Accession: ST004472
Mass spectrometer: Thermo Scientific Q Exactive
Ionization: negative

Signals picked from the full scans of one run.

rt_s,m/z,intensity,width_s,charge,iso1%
250,203.082,2.8e5,11,1,13
250,165.040,2.4e5,16,-,-
250,185.154,2.3e5,13,-,-
250,120.016,1.6e5,85,-,-
250,232.979,1.1e5,13,-,-
250,331.267,9.3e4,13,-,-
250,112.999,6.3e4,16,-,-
250,149.009,6.2e4,14,-,-
250,77.969,6.0e4,83,-,-
250,174.954,6.0e4,14,-,-
250,328.109,5.7e4,11,-,-
250,221.030,5.2e4,13,-,-
250,155.947,4.8e4,74,-,-
250,78.967,4.5e4,13,-,-
250,90.035,4.2e4,13,-,-
250,240.059,4.1e4,12,-,-
251,221.154,2.5e5,16,-,-
251,176.071,2.1e5,17,-,-
251,187.051,2.0e5,17,-,-
251,249.088,1.3e5,10,-,-
251,512.268,1.1e5,11,1,35
251,235.121,9.0e4,13,-,-
251,153.067,6.5e4,14,-,-
251,91.022,6.3e4,16,-,-
251,291.114,6.1e4,9,-,-
251,269.248,6.0e4,22,-,-
251,139.076,5.8e4,25,-,-
251,96.960,4.9e4,25,-,-
251,149.969,4.3e4,18,-,-
251,167.071,4.3e4,13,-,-
251,308.186,4.2e4,10,-,-
251,79.957,3.9e4,12,-,-
251,168.066,3.8e4,36,-,-
253,269.212,3.3e5,10,-,-
253,236.105,3.2e5,14,-,-
253,130.059,2.5e5,16,1,16
253,99.009,2.2e5,14,-,-
253,137.986,1.8e5,19,1,13
253,151.040,1.7e5,24,-,-
253,156.001,1.6e5,16,-,-
253,108.045,1.5e5,11,-,-
253,281.248,1.3e5,17,-,-
253,95.010,1.3e5,20,-,-
253,205.062,1.3e5,13,-,-
253,241.217,1.1e5,17,-,-
253,391.288,1.1e5,14,-,-
253,287.104,1.1e5,7,-,-
253,107.050,1.1e5,22,-,-
253,209.154,9.0e4,11,-,-
253,220.147,7.8e4,14,-,-
253,201.103,7.8e4,9,-,-
253,96.985,7.7e4,17,-,-
253,191.107,7.5e4,54,-,-
253,101.057,6.2e4,13,-,-
253,103.040,5.7e4,16,-,-
253,327.181,5.7e4,14,-,-
253,253.087,5.6e4,7,-,-
253,209.067,5.3e4,10,-,-
253,145.050,5.1e4,14,-,-
253,147.989,4.5e4,7,-,-
253,153.030,4.5e4,19,-,-
254,80.917,4.2e5,17,-,-
254,78.919,4.0e5,17,-,-
254,147.012,2.8e5,13,-,-
254,181.017,2.4e5,19,-,-
254,118.030,2.3e5,34,-,-
254,135.945,2.1e5,13,-,-
254,191.979,1.8e5,10,-,-
254,297.243,1.6e5,17,-,-
254,240.028,1.6e5,6,-,-
254,253.144,1.5e5,9,-,-
254,156.066,1.4e5,7,-,-
254,289.101,1.4e5,6,-,-
254,167.020,1.4e5,7,-,-
254,108.021,1.3e5,19,-,-
254,196.025,1.2e5,16,-,-
254,152.046,1.1e5,11,-,-
254,145.087,9.3e4,16,-,-
254,122.976,9.2e4,22,-,-
254,352.213,8.7e4,17,-,-
254,113.024,8.6e4,10,-,-
254,84.009,8.3e4,10,-,-
254,136.991,7.7e4,88,-,-
254,138.056,7.6e4,10,-,-
254,213.186,7.2e4,35,-,-
254,241.038,6.7e4,7,-,-
254,227.041,6.6e4,9,-,-
254,178.014,6.4e4,19,-,-
254,309.170,6.3e4,16,-,-
254,351.221,6.1e4,9,-,-
254,295.227,5.6e4,7,-,-
254,427.117,5.6e4,4,-,-
254,143.990,5.6e4,15,-,-
254,221.121,5.5e4,13,-,-
254,213.015,5.1e4,19,-,-
254,236.165,5.1e4,6,-,-
254,241.066,4.9e4,7,-,-
256,329.152,4.0e5,6,-,-
256,116.928,3.7e5,23,-,-
256,131.069,3.6e5,6,-,-
